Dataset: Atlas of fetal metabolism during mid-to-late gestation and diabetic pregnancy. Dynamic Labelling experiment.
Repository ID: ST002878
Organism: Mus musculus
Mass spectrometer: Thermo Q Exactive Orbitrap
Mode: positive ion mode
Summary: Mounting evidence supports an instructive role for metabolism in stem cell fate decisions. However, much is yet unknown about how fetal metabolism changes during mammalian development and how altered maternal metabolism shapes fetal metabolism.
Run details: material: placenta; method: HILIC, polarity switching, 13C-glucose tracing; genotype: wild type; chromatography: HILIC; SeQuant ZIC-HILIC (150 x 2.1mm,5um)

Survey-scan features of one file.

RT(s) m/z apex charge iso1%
1366 573.949 3.0e3 - -
1369 89.071 9.6e3 - -
1369 88.040 8.3e3 - -
1369 352.898 6.7e3 - -
1369 393.442 6.4e3 - -
1369 484.840 6.1e3 - -
1369 446.424 5.4e3 - -
1369 157.122 5.4e3 - -
1369 85.065 3.5e3 - -
1369 332.184 3.4e3 - -
1369 206.066 3.2e3 - -
1373 102.055 6.6e4 1 5
1373 658.772 4.4e4 - -
1373 592.800 3.9e4 - -
1373 530.827 3.7e4 - -
1373 508.845 3.3e4 - -
1373 614.809 3.1e4 - -
1373 636.790 2.9e4 - -
1373 435.854 2.6e4 - -
1373 393.863 2.3e4 - -
1373 541.817 2.2e4 - -
1373 720.773 1.7e4 - -
1373 782.773 1.5e4 - -
1373 413.858 1.5e4 - -
1373 128.946 1.4e4 - -
1373 466.855 1.3e4 - -
1373 360.877 1.2e4 - -
1373 127.050 7.5e3 - -
1373 115.050 7.1e3 - -
1373 87.056 6.8e3 - -
1373 498.828 6.6e3 - -
1373 143.984 5.6e3 - -
1373 234.064 5.1e3 - -
1373 487.839 4.5e3 - -
1373 531.814 4.2e3 - -
1376 90.092 4.4e4 - -
1376 72.045 6.8e3 - -
1376 97.040 5.8e3 - -
1379 353.205 7.9e4 1 21
1379 166.974 7.9e4 - -
